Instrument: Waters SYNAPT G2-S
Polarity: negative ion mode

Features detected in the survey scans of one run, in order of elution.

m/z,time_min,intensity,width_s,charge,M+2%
246.920,1.11,2.2e2,9,-,-
392.849,1.13,7.9e2,11,-,-
602.827,1.13,7.9e2,36,-,-
292.925,1.13,6.5e2,29,-,-
492.807,1.13,5.5e2,11,-,-
512.852,1.13,5.0e2,25,-,-
254.920,1.13,4.8e2,10,-,-
159.894,1.13,4.1e2,24,-,-
291.883,1.13,4.0e2,17,-,-
374.906,1.13,3.9e2,19,-,-
436.876,1.13,3.2e2,14,-,-
256.912,1.13,3.0e2,15,-,-
426.862,1.13,3.0e2,70,-,-
560.800,1.13,2.7e2,14,-,-
810.699,1.13,2.5e2,9,-,-
680.795,1.13,2.2e2,9,-,-
604.830,1.13,2.0e2,12,-,-
556.822,1.13,1.6e2,8,-,-
290.891,1.15,7.4e2,24,-,-
162.904,1.15,6.4e2,18,-,-
560.790,1.15,3.8e2,16,-,-
398.902,1.15,3.4e2,11,-,-
528.856,1.15,3.0e2,15,-,-
598.748,1.15,2.8e2,19,-,-
241.912,1.15,2.4e2,13,-,-
226.965,1.15,2.3e2,9,-,-
167.911,1.15,2.3e2,6,-,-
394.789,1.15,1.7e2,11,-,-
444.867,1.17,7.6e2,21,-,-
262.892,1.17,3.7e2,19,-,-
529.788,1.17,3.5e2,22,-,-
680.769,1.17,3.0e2,20,-,-
648.767,1.17,2.9e2,13,-,-
216.944,1.17,2.4e2,14,-,-
164.899,1.19,6.3e2,15,-,-
328.885,1.19,2.9e2,9,-,-
467.851,1.19,2.6e2,15,-,-
166.866,1.19,2.4e2,20,-,-
559.792,1.19,2.0e2,12,-,-
248.908,1.19,1.7e2,11,-,-
498.825,1.20,7.8e2,63,-,-
475.836,1.20,3.5e2,13,-,-
650.771,1.20,3.3e2,15,-,-
218.982,1.20,2.9e2,25,-,-
533.841,1.20,2.0e2,10,-,-
152.915,1.22,3.7e2,16,-,-
172.959,1.22,3.6e2,9,-,-
284.931,1.22,3.0e2,22,-,-
360.973,1.22,1.9e2,8,-,-
195.905,1.24,4.0e2,23,-,-
237.871,1.24,2.7e2,30,-,-
134.865,1.24,2.1e2,12,-,-
161.894,1.24,2.1e2,25,-,-
379.852,1.24,2.1e2,6,-,-
376.876,1.24,2.1e2,11,-,-
322.860,1.25,6.0e2,8,-,-
352.919,1.25,4.2e2,23,-,-
308.098,1.25,4.0e2,27,-,-
497.817,1.25,2.6e2,30,-,-
238.914,1.25,2.2e2,12,-,-
447.843,1.25,1.9e2,10,-,-
210.950,1.25,1.7e2,11,-,-
271.874,1.27,4.4e2,29,-,-
208.962,1.27,2.8e2,9,-,-
521.913,1.27,2.6e2,16,-,-
227.884,1.27,2.4e2,19,-,-
440.852,1.27,2.2e2,20,-,-
365.887,1.27,2.1e2,15,-,-
496.887,1.27,2.0e2,8,-,-
385.938,1.29,3.2e2,20,-,-
388.911,1.29,2.4e2,39,-,-
592.833,1.29,1.3e2,7,-,-
340.834,1.32,3.2e2,14,-,-
244.877,1.32,2.8e2,7,-,-
168.907,1.32,2.7e2,17,-,-
262.928,1.32,2.4e2,44,-,-
396.872,1.32,2.2e2,22,-,-
356.833,1.32,1.7e2,9,-,-
360.875,1.32,1.6e2,18,-,-
446.868,1.33,2.7e2,34,-,-
329.873,1.33,2.5e2,11,-,-
660.818,1.33,2.0e2,13,-,-
398.903,1.35,3.7e2,9,-,-
89.025,1.35,2.2e2,12,-,-
565.807,1.35,2.0e2,17,-,-
182.955,1.35,1.4e2,14,-,-
528.827,1.37,5.8e2,8,-,-
502.900,1.37,4.1e2,20,-,-
300.905,1.37,2.6e2,7,-,-
580.844,1.37,2.5e2,5,-,-
482.855,1.37,2.5e2,7,-,-
542.820,1.37,2.4e2,5,-,-
648.759,1.37,2.3e2,16,-,-
166.925,1.37,2.3e2,16,-,-
462.836,1.37,2.0e2,6,-,-
448.846,1.37,1.8e2,11,-,-
422.816,1.39,2.9e2,17,-,-
162.968,1.39,2.5e2,19,-,-
352.861,1.39,2.5e2,9,-,-
323.220,1.39,2.4e2,23,-,-
461.804,1.39,2.0e2,6,-,-
264.851,1.39,1.8e2,6,-,-
399.831,1.39,1.7e2,8,-,-
386.940,1.39,1.6e2,11,-,-
738.799,1.40,2.8e2,32,-,-
496.885,1.40,2.6e2,49,-,-
468.857,1.40,2.1e2,18,-,-
148.921,1.40,2.0e2,12,-,-
790.816,1.40,1.6e2,16,-,-
862.714,1.40,1.5e2,9,-,-
196.921,1.42,5.3e2,40,-,-
722.832,1.42,3.3e2,31,-,-
460.871,1.42,3.3e2,32,-,-
192.909,1.42,3.0e2,31,-,-
557.790,1.42,2.9e2,29,-,-
341.866,1.42,2.9e2,13,-,-
273.882,1.42,2.8e2,18,-,-
580.775,1.42,2.6e2,52,-,-
317.881,1.42,2.6e2,23,-,-
665.752,1.42,1.7e2,10,-,-
274.883,1.44,4.4e2,41,-,-
160.893,1.44,3.8e2,14,-,-
232.915,1.44,2.8e2,24,-,-
170.944,1.44,2.4e2,19,-,-
420.808,1.44,2.1e2,16,-,-
195.912,1.45,5.7e2,19,-,-
424.819,1.45,2.6e2,35,-,-
467.856,1.45,2.3e2,6,-,-
453.925,1.45,2.1e2,15,-,-
323.852,1.45,2.0e2,10,-,-
397.859,1.47,4.8e2,27,-,-
167.918,1.47,3.8e2,15,-,-
528.860,1.47,3.6e2,30,-,-
156.895,1.47,3.4e2,106,-,-
322.913,1.47,2.8e2,26,-,-
514.790,1.47,2.3e2,7,-,-
732.774,1.47,1.8e2,12,-,-
242.874,1.47,1.7e2,8,-,-
396.893,1.47,1.6e2,6,-,-
764.753,1.47,1.4e2,11,-,-
317.949,1.50,3.6e2,10,-,-
254.927,1.50,3.5e2,27,-,-
292.986,1.50,3.2e2,22,-,-
458.880,1.50,3.1e2,15,-,-
686.782,1.50,2.4e2,5,-,-
499.824,1.50,2.2e2,11,-,-
512.787,1.50,2.0e2,19,-,-
324.902,1.50,2.0e2,15,-,-
546.831,1.50,1.4e2,13,-,-
132.905,1.52,3.3e2,42,-,-
491.801,1.52,3.1e2,19,-,-
557.785,1.52,2.4e2,13,-,-
786.735,1.52,2.3e2,19,-,-
162.956,1.52,2.1e2,20,-,-
728.848,1.52,2.0e2,14,-,-
446.803,1.52,1.9e2,6,-,-
292.891,1.52,1.8e2,12,-,-
234.871,1.53,4.4e2,6,-,-
256.910,1.53,3.3e2,38,-,-
151.917,1.53,2.6e2,14,-,-
376.905,1.53,2.5e2,38,-,-
290.883,1.53,2.3e2,13,-,-
564.871,1.53,1.9e2,6,-,-
750.717,1.53,1.5e2,6,-,-
444.869,1.55,5.5e2,26,-,-
158.979,1.55,2.9e2,17,-,-
118.966,1.55,2.7e2,15,-,-
602.861,1.55,2.3e2,14,-,-
166.866,1.55,2.3e2,18,-,-
628.783,1.55,2.2e2,13,-,-
716.751,1.55,2.1e2,13,-,-
436.877,1.55,2.1e2,10,-,-
656.782,1.55,2.1e2,8,-,-
640.842,1.55,1.8e2,9,-,-
114.990,1.57,3.7e2,28,-,-
243.947,1.57,3.2e2,63,-,-
612.814,1.57,2.6e2,29,-,-
417.844,1.57,2.5e2,57,-,-
241.911,1.57,2.3e2,27,-,-
558.789,1.59,3.7e2,18,-,-
618.828,1.59,3.5e2,56,-,-
342.871,1.59,2.5e2,32,-,-
576.862,1.59,2.4e2,9,-,-
148.920,1.59,1.9e2,15,-,-
329.874,1.59,1.8e2,8,-,-
262.892,1.60,3.3e2,16,-,-
462.876,1.60,2.8e2,44,-,-
521.912,1.60,2.6e2,14,-,-
467.853,1.60,2.6e2,10,-,-
431.837,1.60,2.5e2,35,-,-
323.857,1.60,2.3e2,10,-,-
145.931,1.60,2.2e2,28,-,-
390.890,1.60,2.2e2,6,-,-
754.768,1.60,2.0e2,26,-,-
710.736,1.60,2.0e2,12,-,-
412.795,1.60,2.0e2,7,-,-
806.782,1.60,1.5e2,5,-,-
89.025,1.60,1.5e2,7,-,-
322.864,1.62,5.7e2,46,-,-
274.882,1.62,3.3e2,7,-,-
702.788,1.62,2.7e2,16,-,-
323.220,1.62,2.6e2,12,-,-
724.875,1.62,2.3e2,8,-,-
284.268,1.62,2.1e2,30,-,-
324.896,1.62,1.8e2,11,-,-
194.940,1.62,1.6e2,10,-,-
164.928,1.64,4.4e2,9,-,-
284.931,1.64,3.4e2,54,-,-
650.764,1.64,3.3e2,44,-,-
150.938,1.64,2.6e2,16,-,-
738.728,1.64,2.6e2,15,-,-
180.912,1.64,2.6e2,14,-,-
379.855,1.64,2.5e2,23,-,-
408.820,1.64,2.5e2,25,-,-
311.934,1.64,2.4e2,22,-,-
400.861,1.64,2.4e2,12,-,-
416.895,1.64,2.0e2,16,-,-
582.784,1.64,1.8e2,5,-,-
786.752,1.64,1.5e2,12,-,-
602.828,1.65,7.2e2,69,-,-
460.837,1.65,6.5e2,26,-,-
784.732,1.65,2.8e2,17,-,-
704.785,1.65,2.0e2,8,-,-
712.733,1.65,2.0e2,12,-,-
448.841,1.65,1.8e2,7,-,-
670.756,1.65,1.7e2,9,-,-
626.776,1.68,2.9e2,25,-,-
420.905,1.68,2.5e2,30,-,-
297.900,1.68,2.0e2,11,-,-
158.893,1.68,1.9e2,5,-,-
562.896,1.68,1.9e2,8,-,-
748.745,1.68,1.8e2,21,-,-
611.809,1.68,1.7e2,9,-,-
482.852,1.68,1.7e2,12,-,-
287.888,1.68,1.5e2,11,-,-
314.907,1.70,6.0e2,18,-,-
240.873,1.70,2.8e2,6,-,-
218.982,1.70,2.7e2,7,-,-
624.772,1.70,1.4e2,8,-,-
732.785,1.72,2.8e2,41,-,-
160.922,1.72,2.7e2,9,-,-
597.778,1.72,2.5e2,15,-,-
680.796,1.72,2.2e2,11,-,-
524.847,1.72,1.9e2,12,-,-
400.866,1.73,3.7e2,53,-,-
499.823,1.73,1.9e2,11,-,-
512.880,1.73,1.8e2,11,-,-
559.788,1.73,1.7e2,11,-,-
358.936,1.73,1.7e2,19,-,-
836.719,1.73,1.6e2,7,-,-
528.827,1.75,3.7e2,20,-,-
216.945,1.75,3.0e2,12,-,-
468.893,1.75,2.2e2,17,-,-
536.842,1.75,2.1e2,16,-,-
332.883,1.75,2.1e2,16,-,-
274.887,1.77,2.8e2,9,-,-
788.733,1.77,2.5e2,13,-,-
635.794,1.77,2.0e2,10,-,-
165.903,1.77,2.0e2,29,-,-
644.847,1.77,1.9e2,8,-,-
322.854,1.79,2.4e2,10,-,-
647.759,1.79,1.9e2,22,-,-
398.901,1.80,3.7e2,10,-,-
550.839,1.80,3.6e2,29,-,-
565.804,1.80,3.0e2,25,-,-
331.881,1.80,2.5e2,34,-,-
612.812,1.80,2.3e2,15,-,-
838.756,1.80,2.2e2,11,-,-
164.896,1.80,2.0e2,27,-,-
589.901,1.80,1.9e2,17,-,-
718.752,1.82,3.5e2,18,-,-
132.905,1.82,2.9e2,16,-,-
317.879,1.82,2.8e2,10,-,-
648.760,1.82,2.8e2,18,-,-
604.826,1.82,2.7e2,15,-,-
379.819,1.82,1.6e2,13,-,-
596.845,1.84,4.5e2,10,-,-
790.818,1.84,2.8e2,13,-,-
514.790,1.84,2.8e2,9,-,-
420.908,1.84,2.4e2,11,-,-
178.051,1.84,2.2e2,11,-,-
786.738,1.84,2.2e2,20,-,-
118.966,1.84,2.0e2,18,-,-
512.790,1.84,2.0e2,7,-,-
181.977,1.84,1.9e2,14,-,-
210.905,1.84,1.7e2,12,-,-
511.749,1.84,1.4e2,8,-,-
195.906,1.87,3.6e2,15,-,-
308.891,1.87,3.3e2,17,-,-
390.892,1.87,2.6e2,8,-,-
365.886,1.87,2.5e2,29,-,-
448.844,1.87,2.1e2,11,-,-
399.834,1.87,1.6e2,13,-,-
264.853,1.88,2.1e2,16,-,-
396.871,1.88,2.0e2,17,-,-
311.933,1.88,1.9e2,14,-,-
328.839,1.88,1.6e2,13,-,-
273.881,1.90,2.9e2,15,-,-
324.898,1.90,2.5e2,33,-,-
602.861,1.90,2.1e2,20,-,-
246.882,1.90,2.0e2,10,-,-
664.834,1.90,1.5e2,10,-,-
466.888,1.92,5.2e2,17,-,-
494.907,1.92,3.2e2,15,-,-
376.886,1.92,3.1e2,10,-,-
557.788,1.92,2.6e2,6,-,-
556.822,1.92,2.2e2,7,-,-
254.919,1.93,6.3e2,11,-,-
195.913,1.93,3.7e2,13,-,-
242.873,1.93,3.5e2,23,-,-
239.872,1.93,2.7e2,4,-,-
182.954,1.93,2.5e2,6,-,-
286.846,1.93,2.2e2,11,-,-
536.838,1.93,2.0e2,13,-,-
570.890,1.93,1.9e2,11,-,-
694.762,1.93,1.9e2,14,-,-
422.812,1.93,1.8e2,15,-,-
650.754,1.93,1.8e2,14,-,-
462.878,1.95,3.3e2,24,-,-
544.826,1.95,3.2e2,26,-,-
196.904,1.95,3.1e2,20,-,-
431.837,1.95,2.4e2,18,-,-
151.916,1.95,1.9e2,10,-,-
410.855,1.95,1.9e2,15,-,-
852.717,1.97,3.4e2,11,-,-
262.927,1.97,2.8e2,47,-,-
686.779,1.97,2.6e2,10,-,-
149.907,1.97,2.2e2,15,-,-
610.807,1.97,2.0e2,12,-,-
462.832,1.97,1.8e2,6,-,-
507.806,1.99,3.8e2,48,-,-
738.801,1.99,2.8e2,35,-,-
218.982,1.99,2.4e2,17,-,-
86.977,1.99,1.6e2,10,-,-
374.905,2.00,4.6e2,49,-,-
686.813,2.00,2.8e2,29,-,-
716.811,2.00,2.2e2,28,-,-
678.793,2.00,2.1e2,9,-,-
161.894,2.00,1.9e2,8,-,-
398.898,2.02,3.7e2,7,-,-
560.793,2.02,2.7e2,32,-,-
589.896,2.02,2.2e2,9,-,-
447.840,2.02,1.7e2,18,-,-
290.891,2.05,4.3e2,13,-,-
256.911,2.05,4.2e2,38,-,-
232.922,2.05,3.1e2,11,-,-
526.865,2.05,2.8e2,32,-,-
390.890,2.05,2.3e2,10,-,-
628.782,2.05,2.2e2,20,-,-
192.910,2.05,2.0e2,29,-,-
284.268,2.05,1.8e2,13,-,-
360.973,2.05,1.8e2,10,-,-
254.926,2.07,3.8e2,12,-,-
340.863,2.07,2.7e2,8,-,-
132.928,2.07,2.0e2,12,-,-
245.888,2.07,1.9e2,10,-,-
724.242,2.07,1.7e2,10,-,-
598.851,2.08,5.0e2,9,-,-
152.916,2.08,3.0e2,7,-,-
792.855,2.08,2.5e2,9,-,-
520.860,2.08,1.6e2,7,-,-
230.883,2.10,2.0e2,14,-,-
562.895,2.10,1.8e2,24,-,-
567.811,2.10,1.6e2,9,-,-
308.098,2.12,4.1e2,66,-,-
488.892,2.12,2.9e2,9,-,-
300.901,2.12,2.8e2,31,-,-
558.793,2.12,2.4e2,17,-,-
451.885,2.12,1.9e2,7,-,-
256.237,2.12,1.8e2,11,-,-
498.825,2.13,5.8e2,46,-,-
468.853,2.13,2.5e2,37,-,-
292.987,2.13,2.4e2,13,-,-
511.748,2.13,2.3e2,10,-,-
444.888,2.13,2.2e2,26,-,-
597.775,2.13,1.8e2,20,-,-
145.931,2.13,1.5e2,5,-,-
262.893,2.15,3.3e2,39,-,-
408.849,2.15,3.3e2,10,-,-
232.915,2.15,2.7e2,29,-,-
286.843,2.15,2.7e2,20,-,-
241.911,2.15,2.4e2,4,-,-
167.911,2.15,2.3e2,7,-,-
852.719,2.15,2.2e2,11,-,-
604.867,2.15,2.0e2,13,-,-
680.773,2.15,2.0e2,9,-,-
216.944,2.17,2.8e2,16,-,-
452.868,2.17,2.6e2,12,-,-
482.821,2.17,2.3e2,13,-,-
535.843,2.17,2.2e2,35,-,-
580.772,2.17,2.0e2,15,-,-
528.822,2.19,4.2e2,63,-,-
248.899,2.19,3.4e2,32,-,-
184.950,2.19,2.7e2,22,-,-
536.839,2.19,2.5e2,55,-,-
351.251,2.19,1.9e2,18,-,-
186.930,2.20,6.9e2,180,-,-
596.848,2.20,4.5e2,15,-,-
340.866,2.20,4.5e2,13,-,-
274.884,2.20,3.1e2,11,-,-
